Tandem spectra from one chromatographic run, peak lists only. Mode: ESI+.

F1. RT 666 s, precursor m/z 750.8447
> 117.097 6
> 175.137 6
> 417.267 6
> 446.286 6
> 447.293 7
> 467.309 5
> 475.307 6
> 504.327 6
> 505.334 6
> 563.377 6
> 621.416 6
> 679.461 6
> 737.502 6
> 750.846 100

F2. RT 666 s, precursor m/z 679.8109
> 117.097 77
> 175.138 55
> 233.178 37
> 380.248 39
> 389.253 73
> 409.269 57
> 438.289 63
> 447.294 100
> 467.311 60
> 496.330 48
> 505.334 88
> 525.352 33
> 563.376 76
> 621.418 70

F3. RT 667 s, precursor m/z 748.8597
> 117.097 100
> 175.138 84
> 446.289 62
> 447.294 74
> 467.312 54
> 475.308 62
> 504.330 60
> 505.336 76
> 563.377 61
> 621.419 65
> 679.460 63
> 695.453 54
> 737.501 62
> 745.839 59

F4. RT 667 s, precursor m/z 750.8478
> 117.097 6
> 389.255 5
> 417.267 7
> 438.290 6
> 446.288 6
> 447.294 6
> 467.311 6
> 475.309 6
> 504.330 6
> 533.349 5
> 621.419 6
> 679.458 5
> 737.503 5
> 750.847 100

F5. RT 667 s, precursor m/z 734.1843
> 117.097 44
> 175.138 35
> 424.274 33
> 447.295 33
> 453.296 30
> 482.317 31
> 505.335 32
> 679.460 33
> 686.805 41
> 687.140 40
> 730.830 72
> 731.165 100
> 731.498 72
> 731.833 36

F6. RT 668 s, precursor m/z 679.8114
> 117.097 63
> 175.138 54
> 233.179 29
> 371.243 28
> 380.249 48
> 389.253 78
> 409.269 58
> 438.290 67
> 447.294 100
> 467.310 57
> 496.333 42
> 505.336 78
> 563.377 76
> 621.419 71

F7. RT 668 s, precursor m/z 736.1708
> 117.097 7
> 389.253 6
> 409.268 6
> 424.274 7
> 438.290 6
> 447.294 7
> 453.294 8
> 467.311 6
> 482.317 7
> 505.335 6
> 511.339 7
> 687.140 6
> 709.472 6
> 736.171 100

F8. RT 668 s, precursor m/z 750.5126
> 117.098 5
> 417.268 4
> 438.291 4
> 446.288 4
> 447.293 5
> 475.310 5
> 504.329 4
> 505.336 4
> 533.350 4
> 563.377 4
> 621.420 4
> 679.461 4
> 737.502 4
> 750.514 100

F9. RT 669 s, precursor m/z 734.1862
> 117.097 75
> 175.138 66
> 424.276 55
> 438.291 54
> 447.295 57
> 482.318 54
> 563.378 55
> 621.422 55
> 679.462 56
> 686.804 59
> 687.140 78
> 730.832 79
> 731.165 100
> 731.500 64

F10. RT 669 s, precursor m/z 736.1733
> 117.097 7
> 175.138 6
> 395.257 7
> 424.278 6
> 438.290 6
> 447.295 6
> 453.296 8
> 467.311 6
> 482.317 8
> 505.337 6
> 511.338 6
> 540.359 6
> 679.461 6
> 736.173 100

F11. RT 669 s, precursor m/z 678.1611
> 117.097 86
> 175.138 75
> 389.254 78
> 409.270 80
> 438.291 89
> 447.295 100
> 467.312 73
> 496.335 58
> 505.336 85
> 563.378 65
> 621.422 63
> 674.699 94
> 674.953 83
> 675.203 56

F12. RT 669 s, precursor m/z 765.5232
> 99.088 6
> 117.097 9
> 409.269 7
> 410.261 7
> 438.288 8
> 439.283 7
> 447.295 8
> 467.311 7
> 468.302 7
> 497.321 6
> 555.363 6
> 679.462 7
> 737.501 8
> 765.523 100

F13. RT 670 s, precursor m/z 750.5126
> 117.097 5
> 389.253 4
> 417.266 4
> 438.291 4
> 446.288 4
> 447.294 5
> 467.312 4
> 475.309 5
> 504.330 4
> 505.337 4
> 563.377 4
> 621.420 4
> 737.503 4
> 750.514 100

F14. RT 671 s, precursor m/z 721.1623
> 117.098 6
> 409.271 5
> 431.282 6
> 438.291 5
> 447.297 6
> 460.304 6
> 467.312 6
> 489.323 5
> 505.337 5
> 679.461 5
> 701.480 13
> 701.816 11
> 702.150 8
> 721.162 100

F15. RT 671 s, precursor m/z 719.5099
> 117.098 16
> 175.138 17
> 433.280 16
> 447.294 20
> 460.303 14
> 505.337 15
> 665.446 14
> 701.480 22
> 701.818 22
> 716.156 70
> 716.490 100
> 716.824 64
> 717.159 32
> 717.490 16

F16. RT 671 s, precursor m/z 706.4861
> 389.254 10
> 409.271 8
> 438.291 10
> 447.296 10
> 467.312 10
> 496.332 8
> 505.334 9
> 679.462 10
> 686.804 61
> 687.139 59
> 687.474 30
> 687.809 14
> 702.818 14
> 706.487 100

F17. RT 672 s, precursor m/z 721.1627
> 117.097 6
> 402.262 5
> 409.270 6
> 431.283 5
> 438.292 6
> 447.294 5
> 460.302 6
> 467.311 5
> 489.324 5
> 563.377 5
> 679.466 5
> 701.481 6
> 701.814 6
> 721.163 100

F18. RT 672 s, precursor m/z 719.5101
> 117.097 42
> 433.279 29
> 447.294 31
> 489.324 27
> 505.338 33
> 518.346 27
> 563.380 28
> 621.419 26
> 679.462 26
> 701.481 29
> 716.156 66
> 716.490 100
> 716.825 67
> 717.158 42

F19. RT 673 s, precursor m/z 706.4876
> 409.271 9
> 438.291 10
> 447.297 9
> 467.311 11
> 496.332 8
> 505.337 8
> 563.378 9
> 621.421 8
> 679.461 9
> 686.805 35
> 687.138 33
> 687.473 19
> 687.811 9
> 706.487 100

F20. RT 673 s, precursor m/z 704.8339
> 438.290 6
> 447.295 8
> 467.312 6
> 505.336 6
> 621.420 7
> 679.461 7
> 686.805 17
> 687.139 15
> 687.474 9
> 701.481 66
> 701.815 100
> 702.150 60
> 702.485 30
> 702.818 12

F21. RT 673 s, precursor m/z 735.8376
> 117.097 4
> 395.254 3
> 424.275 4
> 438.291 4
> 447.295 4
> 453.296 5
> 467.311 4
> 482.317 4
> 505.336 4
> 511.338 4
> 540.359 3
> 621.419 3
> 679.460 4
> 735.838 100

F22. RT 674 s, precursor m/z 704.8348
> 409.271 9
> 438.290 9
> 447.295 10
> 467.312 11
> 621.419 10
> 679.460 11
> 686.804 22
> 687.140 20
> 687.474 10
> 701.481 66
> 701.815 100
> 702.149 61
> 702.483 31
> 702.819 12

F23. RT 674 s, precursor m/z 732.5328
> 117.098 70
> 409.269 60
> 419.263 60
> 424.277 70
> 447.294 67
> 453.296 65
> 482.318 76
> 511.338 69
> 540.358 60
> 563.378 63
> 679.462 66
> 706.486 100
> 706.821 69
> 709.472 61

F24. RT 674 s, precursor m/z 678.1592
> 117.097 41
> 175.139 38
> 389.253 36
> 409.271 35
> 438.291 45
> 447.295 52
> 467.310 30
> 496.332 29
> 505.337 32
> 563.379 33
> 674.700 96
> 674.952 100
> 675.203 85
> 675.450 30

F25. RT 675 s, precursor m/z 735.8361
> 117.097 4
> 419.264 3
> 424.274 4
> 438.290 4
> 447.296 4
> 453.295 4
> 467.311 4
> 482.316 5
> 496.333 3
> 505.334 3
> 511.337 4
> 540.357 3
> 679.461 4
> 735.837 100

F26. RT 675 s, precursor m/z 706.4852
> 389.254 7
> 409.269 8
> 438.291 10
> 447.294 9
> 467.311 8
> 496.331 7
> 505.335 7
> 563.377 7
> 621.419 8
> 679.461 8
> 686.803 12
> 687.138 13
> 687.473 7
> 706.486 100

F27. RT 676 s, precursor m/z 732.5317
> 117.097 47
> 395.253 35
> 424.274 43
> 438.290 48
> 447.295 43
> 453.295 42
> 467.313 40
> 482.317 38
> 511.338 37
> 621.419 35
> 679.461 39
> 706.148 48
> 706.487 100
> 706.818 68

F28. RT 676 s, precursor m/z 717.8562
> 117.097 77
> 409.270 73
> 431.281 84
> 433.278 79
> 438.290 81
> 447.295 90
> 460.303 100
> 467.312 90
> 489.324 88
> 491.322 70
> 505.334 83
> 621.417 81
> 665.445 74
> 679.458 86

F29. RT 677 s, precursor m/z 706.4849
> 380.249 6
> 409.269 8
> 438.289 9
> 447.294 8
> 467.310 10
> 496.331 8
> 505.336 7
> 525.352 6
> 563.377 7
> 621.418 8
> 679.460 8
> 686.803 8
> 687.139 7
> 706.485 100

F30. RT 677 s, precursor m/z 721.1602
> 117.097 5
> 409.270 4
> 431.282 5
> 438.291 5
> 447.295 5
> 460.303 5
> 467.311 4
> 489.322 5
> 496.331 5
> 505.336 4
> 518.345 4
> 621.419 4
> 679.462 4
> 721.160 100

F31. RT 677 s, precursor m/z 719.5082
> 117.096 98
> 175.138 83
> 431.281 88
> 433.279 89
> 438.291 90
> 447.294 100
> 460.302 81
> 467.312 85
> 489.322 90
> 505.337 93
> 607.403 82
> 621.418 82
> 665.444 87
> 679.459 92

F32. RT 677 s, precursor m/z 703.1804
> 117.097 39
> 380.248 40
> 389.253 55
> 409.268 66
> 438.290 69
> 447.294 72
> 467.311 68
> 496.330 60
> 505.335 54
> 525.352 45
> 563.376 47
> 621.418 63
> 679.460 62
> 701.478 100

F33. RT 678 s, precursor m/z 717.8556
> 117.097 79
> 402.261 72
> 409.269 85
> 431.281 98
> 433.277 72
> 438.290 82
> 447.294 89
> 460.303 100
> 467.311 72
> 489.323 93
> 505.334 72
> 518.344 75
> 665.444 72
> 679.461 80

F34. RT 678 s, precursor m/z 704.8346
> 117.097 57
> 389.254 67
> 409.270 80
> 438.291 82
> 447.295 100
> 467.312 87
> 496.333 74
> 505.336 80
> 563.377 75
> 621.419 80
> 679.461 95
> 701.480 71
> 701.816 95
> 702.151 65

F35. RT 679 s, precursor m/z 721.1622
> 117.097 4
> 389.255 3
> 409.270 4
> 431.283 4
> 433.280 4
> 438.291 4
> 447.295 4
> 460.304 5
> 467.312 4
> 489.324 5
> 505.337 4
> 518.346 4
> 679.462 4
> 721.163 100

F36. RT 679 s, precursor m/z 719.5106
> 117.098 100
> 175.138 72
> 402.263 75
> 431.283 88
> 433.279 73
> 438.290 78
> 447.296 98
> 460.304 85
> 467.311 73
> 489.326 79
> 563.378 71
> 607.405 69
> 621.419 86
> 679.463 91

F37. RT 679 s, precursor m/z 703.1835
> 117.097 56
> 380.249 66
> 389.255 71
> 409.270 89
> 438.292 100
> 447.295 96
> 467.311 94
> 496.332 78
> 505.336 82
> 525.353 53
> 563.378 68
> 621.421 75
> 679.462 85
> 701.481 75

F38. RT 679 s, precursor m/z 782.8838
> 117.097 100
> 175.138 88
> 233.179 69
> 409.270 69
> 438.293 62
> 447.293 67
> 468.300 75
> 497.323 75
> 505.335 72
> 526.346 64
> 555.364 70
> 621.423 77
> 779.533 77
> 779.866 62

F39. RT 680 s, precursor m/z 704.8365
> 117.098 60
> 175.139 48
> 380.250 58
> 389.255 72
> 409.271 67
> 438.292 82
> 447.296 100
> 467.312 79
> 496.332 64
> 505.338 89
> 525.354 53
> 563.379 80
> 621.421 88
> 679.463 94

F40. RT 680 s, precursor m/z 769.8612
> 117.097 4
> 175.138 4
> 409.270 4
> 438.291 4
> 446.290 4
> 475.310 5
> 504.331 4
> 505.335 4
> 533.352 4
> 621.418 4
> 679.463 4
> 737.502 4
> 753.501 4
> 769.862 100

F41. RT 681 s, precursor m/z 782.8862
> 99.088 53
> 117.097 100
> 175.138 73
> 389.255 54
> 410.263 74
> 438.290 54
> 447.297 52
> 468.305 66
> 496.337 56
> 497.323 68
> 555.364 50
> 621.420 51
> 679.462 62
> 737.504 61

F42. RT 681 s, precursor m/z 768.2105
> 117.098 89
> 157.128 55
> 175.138 68
> 438.295 60
> 446.289 74
> 447.296 56
> 475.310 61
> 505.336 52
> 679.464 58
> 721.168 66
> 737.506 58
> 764.855 82
> 765.190 100
> 765.523 89

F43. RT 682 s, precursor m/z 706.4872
> 117.097 4
> 380.249 5
> 389.255 6
> 409.270 7
> 438.291 7
> 447.296 7
> 467.312 8
> 496.333 6
> 505.337 7
> 525.353 5
> 563.379 6
> 621.419 6
> 679.462 7
> 706.487 100

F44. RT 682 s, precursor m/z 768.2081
> 117.097 100
> 175.138 77
> 417.267 61
> 438.289 58
> 446.286 63
> 475.309 58
> 504.329 60
> 505.337 56
> 563.378 60
> 679.459 61
> 737.501 65
> 764.853 67
> 765.190 72
> 765.523 57

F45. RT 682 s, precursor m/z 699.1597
> 117.097 67
> 175.138 67
> 380.251 44
> 389.253 70
> 409.270 57
> 438.290 67
> 447.296 100
> 467.312 77
> 496.333 55
> 505.336 81
> 525.355 43
> 563.378 77
> 621.421 67
> 679.462 74

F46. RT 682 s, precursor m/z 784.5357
> 117.097 5
> 175.138 4
> 438.290 4
> 439.282 4
> 447.295 4
> 467.311 4
> 468.304 5
> 497.324 4
> 526.345 4
> 555.369 4
> 679.461 4
> 737.504 3
> 739.481 3
> 784.537 100

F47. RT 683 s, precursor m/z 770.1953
> 117.097 5
> 388.246 5
> 417.267 5
> 438.292 6
> 446.286 7
> 447.295 6
> 475.307 6
> 496.332 5
> 504.330 7
> 505.335 5
> 562.369 6
> 679.458 6
> 737.501 5
> 770.196 100

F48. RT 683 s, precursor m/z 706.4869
> 117.097 4
> 380.249 5
> 389.253 5
> 409.270 6
> 438.291 7
> 447.295 7
> 467.312 7
> 496.332 6
> 505.336 6
> 525.353 5
> 563.378 6
> 621.420 6
> 679.461 7
> 706.487 100

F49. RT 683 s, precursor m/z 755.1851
> 117.097 5
> 409.270 5
> 424.275 5
> 447.294 4
> 453.296 6
> 467.313 4
> 482.317 5
> 679.460 4
> 706.153 6
> 706.488 8
> 706.821 5
> 709.471 4
> 737.503 4
> 755.186 100

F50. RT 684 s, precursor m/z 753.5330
> 117.097 42
> 175.139 33
> 453.297 35
> 482.318 31
> 679.462 35
> 706.152 58
> 706.486 70
> 706.822 39
> 709.474 31
> 737.503 31
> 750.177 75
> 750.512 100
> 750.848 64
> 751.183 34

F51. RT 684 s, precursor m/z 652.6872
> 117.097 4
> 395.254 4
> 409.272 5
> 431.284 4
> 438.290 5
> 447.285 4
> 461.298 3
> 467.309 4
> 489.325 5
> 496.333 4
> 526.339 4
> 547.363 4
> 625.375 4
> 652.687 100

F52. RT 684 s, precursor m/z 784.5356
> 117.097 6
> 175.137 4
> 186.129 4
> 438.290 6
> 447.292 4
> 467.313 6
> 468.301 4
> 496.334 5
> 497.324 5
> 505.336 5
> 526.345 5
> 584.386 4
> 737.508 4
> 784.536 100

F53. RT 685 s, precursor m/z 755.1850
> 117.097 5
> 175.138 4
> 409.270 5
> 424.275 5
> 438.292 5
> 453.296 4
> 467.312 5
> 482.317 5
> 511.337 4
> 706.152 5
> 706.487 7
> 706.822 4
> 737.505 5
> 755.186 100

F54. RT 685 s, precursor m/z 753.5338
> 117.097 66
> 175.138 45
> 424.273 46
> 453.297 62
> 467.312 48
> 482.317 49
> 511.337 46
> 706.151 70
> 706.488 100
> 706.822 58
> 737.501 50
> 750.180 58
> 750.514 80
> 750.848 58

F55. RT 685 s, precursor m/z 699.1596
> 117.097 75
> 175.138 63
> 380.250 54
> 389.253 80
> 409.271 78
> 438.291 75
> 447.295 90
> 467.313 73
> 496.333 55
> 505.338 100
> 525.353 50
> 563.379 76
> 621.420 78
> 679.462 78

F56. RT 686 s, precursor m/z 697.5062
> 117.097 96
> 175.138 75
> 380.250 62
> 389.254 75
> 409.270 71
> 438.290 99
> 447.295 100
> 467.313 93
> 496.332 68
> 505.337 89
> 525.353 50
> 563.379 64
> 621.419 67
> 679.462 59

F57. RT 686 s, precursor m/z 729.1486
> 706.152 73
> 706.488 78
> 706.821 48
> 707.155 26
> 707.490 12
> 707.824 3
> 725.499 58
> 725.835 100
> 726.168 76
> 726.504 36
> 726.837 14
> 727.170 5

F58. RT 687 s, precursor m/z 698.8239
> 117.097 74
> 175.138 66
> 380.250 49
> 389.252 72
> 409.269 60
> 438.290 68
> 447.293 100
> 467.311 69
> 496.332 58
> 505.334 89
> 525.352 38
> 563.377 73
> 621.416 76
> 679.460 71

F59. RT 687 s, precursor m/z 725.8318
> 409.270 8
> 438.289 13
> 447.293 8
> 467.311 9
> 496.331 8
> 679.459 8
> 706.150 56
> 706.484 63
> 706.820 36
> 707.152 17
> 707.489 7
> 722.166 14
> 722.491 9
> 725.832 100

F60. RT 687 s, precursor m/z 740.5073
> 117.097 5
> 431.281 5
> 433.279 4
> 438.286 4
> 447.294 4
> 460.300 5
> 467.308 5
> 496.330 5
> 505.333 5
> 720.824 10
> 721.161 12
> 721.495 7
> 737.504 5
> 740.507 100

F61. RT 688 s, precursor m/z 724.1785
> 409.268 3
> 438.290 4
> 467.311 3
> 621.418 3
> 679.459 3
> 706.150 15
> 706.485 16
> 706.819 6
> 720.825 70
> 721.160 100
> 721.494 66
> 721.828 33
> 722.163 13
> 722.492 6

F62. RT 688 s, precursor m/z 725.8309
> 380.248 8
> 409.269 9
> 438.290 9
> 447.292 10
> 467.311 11
> 496.330 7
> 505.336 7
> 679.457 8
> 706.150 45
> 706.485 45
> 706.820 29
> 707.152 11
> 722.163 9
> 725.832 100

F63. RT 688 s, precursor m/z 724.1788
> 438.289 5
> 447.293 5
> 467.309 5
> 505.334 5
> 679.458 5
> 706.150 19
> 706.485 18
> 706.821 10
> 720.826 66
> 721.160 100
> 721.494 64
> 721.829 31
> 722.164 12
> 722.492 7

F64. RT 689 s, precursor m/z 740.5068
> 117.097 5
> 175.138 5
> 402.260 5
> 409.269 5
> 431.281 5
> 433.277 4
> 438.290 6
> 447.294 5
> 467.310 6
> 489.321 5
> 720.823 7
> 721.161 7
> 737.501 7
> 740.507 100

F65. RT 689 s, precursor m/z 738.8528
> 117.097 32
> 431.281 27
> 447.293 27
> 467.308 29
> 489.323 31
> 505.334 28
> 518.343 27
> 679.460 31
> 720.824 33
> 723.484 27
> 735.500 66
> 735.833 100
> 736.172 45
> 736.501 44

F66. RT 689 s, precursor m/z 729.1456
> 706.150 28
> 706.484 33
> 706.819 22
> 707.153 12
> 707.488 5
> 725.496 60
> 725.831 100
> 726.165 73
> 726.500 37
> 726.836 14
> 727.167 5

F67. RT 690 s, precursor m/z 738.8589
> 117.097 67
> 431.282 56
> 447.296 50
> 460.303 56
> 467.309 50
> 489.325 51
> 505.337 52
> 607.405 50
> 679.464 52
> 723.493 47
> 735.503 95
> 735.839 100
> 736.174 69
> 736.509 47

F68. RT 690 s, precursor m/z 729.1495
> 706.153 24
> 706.488 25
> 706.822 16
> 707.158 8
> 707.491 4
> 725.500 58
> 725.835 100
> 726.169 72
> 726.504 37
> 726.840 14
> 727.174 5

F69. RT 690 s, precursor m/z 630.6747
> 158.970 5
> 177.121 3
> 226.956 6
> 409.269 5
> 438.295 4
> 447.298 5
> 460.307 4
> 467.310 4
> 489.323 3
> 518.349 3
> 525.348 3
> 526.348 3
> 541.353 6
> 630.675 100

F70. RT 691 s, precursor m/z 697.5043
> 117.097 73
> 175.139 57
> 380.249 58
> 389.255 70
> 409.271 73
> 438.292 88
> 447.295 100
> 467.311 79
> 496.332 69
> 505.335 63
> 525.354 54
> 563.379 62
> 679.459 70
> 695.228 54

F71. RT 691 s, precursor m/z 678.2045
> 144.084 5
> 177.116 7
> 410.262 5
> 439.286 5
> 447.292 6
> 475.314 5
> 497.323 8
> 526.346 5
> 562.369 5
> 674.702 13
> 674.951 5
> 675.203 6
> 675.454 5
> 678.204 100

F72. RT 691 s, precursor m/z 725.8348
> 389.254 6
> 409.272 7
> 438.291 9
> 447.296 8
> 467.312 9
> 496.333 9
> 505.336 7
> 563.378 6
> 621.421 6
> 679.463 7
> 706.153 17
> 706.488 17
> 706.823 10
> 725.836 100

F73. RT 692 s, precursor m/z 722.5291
> 117.097 14
> 380.250 14
> 389.253 16
> 409.272 21
> 438.291 26
> 447.296 21
> 467.313 27
> 496.334 21
> 505.336 19
> 525.354 16
> 563.378 16
> 621.422 17
> 679.462 21
> 720.830 100

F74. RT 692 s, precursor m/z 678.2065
> 117.098 7
> 133.092 5
> 409.274 5
> 439.284 5
> 475.307 5
> 482.317 5
> 505.322 5
> 526.348 6
> 548.355 5
> 577.379 5
> 584.382 5
> 621.412 5
> 674.696 5
> 678.207 100

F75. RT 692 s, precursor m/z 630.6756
> 158.969 6
> 226.956 10
> 367.222 4
> 380.251 5
> 438.290 7
> 447.288 5
> 467.312 6
> 467.816 4
> 496.334 5
> 518.351 5
> 525.349 5
> 570.380 4
> 628.763 6
> 630.676 100

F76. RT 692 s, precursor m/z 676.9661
> 117.097 68
> 133.092 58
> 157.129 47
> 380.251 53
> 409.270 55
> 439.285 50
> 475.312 56
> 490.325 48
> 584.388 49
> 656.444 62
> 674.456 78
> 674.705 100
> 674.948 87
> 675.451 77

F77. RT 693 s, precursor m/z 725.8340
> 389.254 6
> 409.270 8
> 438.290 9
> 447.295 8
> 467.312 9
> 496.332 8
> 505.337 6
> 525.353 7
> 621.420 6
> 679.461 7
> 706.154 10
> 706.487 11
> 706.821 6
> 725.835 100

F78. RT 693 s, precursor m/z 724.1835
> 409.271 36
> 438.291 36
> 447.295 37
> 467.312 42
> 496.332 33
> 505.335 31
> 621.422 32
> 679.461 30
> 706.154 32
> 706.485 36
> 720.828 69
> 721.163 100
> 721.498 59
> 721.833 33

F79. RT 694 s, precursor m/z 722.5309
> 117.097 29
> 380.249 31
> 389.254 35
> 409.270 45
> 438.292 50
> 447.295 45
> 467.311 48
> 496.333 52
> 505.338 42
> 525.354 37
> 563.379 35
> 621.419 37
> 679.462 41
> 720.828 100

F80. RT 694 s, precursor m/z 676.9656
> 117.097 100
> 133.093 61
> 175.138 87
> 409.268 66
> 447.291 68
> 496.329 63
> 547.364 66
> 621.411 57
> 656.447 59
> 674.456 85
> 674.697 64
> 674.945 93
> 675.200 88
> 675.452 97

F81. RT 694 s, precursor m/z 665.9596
> 87.052 34
> 117.097 43
> 226.956 66
> 409.269 32
> 438.291 40
> 496.330 40
> 504.327 34
> 540.362 32
> 554.374 33
> 562.372 32
> 663.447 62
> 663.697 100
> 663.939 61
> 664.194 37

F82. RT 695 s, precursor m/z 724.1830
> 389.254 55
> 409.271 55
> 438.291 74
> 447.295 68
> 467.312 70
> 496.334 62
> 505.337 55
> 525.354 51
> 563.377 52
> 621.420 64
> 679.463 62
> 720.829 65
> 721.163 100
> 721.499 60

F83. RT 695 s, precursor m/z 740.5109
> 117.098 4
> 409.271 4
> 431.284 4
> 438.293 5
> 447.296 4
> 460.305 5
> 467.312 4
> 489.324 4
> 496.334 4
> 518.345 4
> 665.447 4
> 679.462 3
> 737.503 4
> 740.511 100

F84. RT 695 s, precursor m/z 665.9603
> 117.098 67
> 226.957 92
> 409.269 59
> 417.272 44
> 447.296 49
> 467.311 70
> 496.332 48
> 526.342 50
> 663.443 96
> 663.692 100
> 663.941 89
> 664.200 46
> 664.446 53
> 665.957 47

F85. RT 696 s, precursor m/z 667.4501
> 117.097 9
> 226.957 6
> 380.249 6
> 438.291 8
> 446.285 6
> 447.292 7
> 453.299 5
> 460.302 5
> 475.306 6
> 496.335 7
> 511.336 6
> 548.358 5
> 555.366 6
> 667.451 100

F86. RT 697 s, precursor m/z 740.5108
> 117.097 4
> 402.263 5
> 409.271 4
> 431.283 4
> 438.292 4
> 447.295 4
> 460.306 4
> 467.313 4
> 489.322 4
> 505.338 4
> 518.347 4
> 723.489 4
> 737.502 4
> 740.511 100

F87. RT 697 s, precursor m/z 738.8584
> 117.097 87
> 175.139 75
> 409.271 76
> 433.281 85
> 438.292 86
> 447.296 100
> 460.304 84
> 467.313 93
> 489.325 92
> 496.333 90
> 505.335 82
> 621.420 82
> 679.463 84
> 723.491 77

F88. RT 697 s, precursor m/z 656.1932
> 117.098 5
> 395.256 5
> 409.268 5
> 410.262 4
> 431.281 4
> 468.304 5
> 496.332 5
> 511.338 5
> 525.354 5
> 526.340 4
> 652.688 7
> 652.938 7
> 653.193 6
> 656.192 100

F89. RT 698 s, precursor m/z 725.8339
> 380.248 5
> 389.253 5
> 409.270 6
> 438.291 8
> 447.294 6
> 467.311 8
> 467.814 4
> 496.332 7
> 505.337 5
> 525.352 5
> 563.376 4
> 621.419 5
> 679.462 6
> 725.834 100

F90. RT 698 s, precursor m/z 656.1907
> 117.098 4
> 380.249 5
> 409.271 4
> 453.297 4
> 467.316 3
> 475.302 4
> 482.319 4
> 496.330 4
> 511.342 4
> 554.379 4
> 652.687 4
> 652.938 6
> 653.194 9
> 656.192 100

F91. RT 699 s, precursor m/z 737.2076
> 117.097 84
> 402.262 81
> 409.270 93
> 431.283 82
> 438.292 93
> 447.296 72
> 460.305 100
> 467.312 91
> 489.325 91
> 496.332 86
> 505.337 71
> 518.345 77
> 563.377 70
> 679.463 74

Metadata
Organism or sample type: Mus musculus
Mass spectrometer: impact
Method: LC-MS C18 positive ESI, maXis Impact
Treatment: Trypanosoma cruzi infection (CL+Luc)
Material: feces
Time: day 64 post-infection
Extract: 50% methanol
Latitude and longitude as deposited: 32.84 N, 117.26 W
Infection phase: post
Health: Chagas disease (infected)
Tags: Chagas, fecal, Trypanosoma cruzi
Accession: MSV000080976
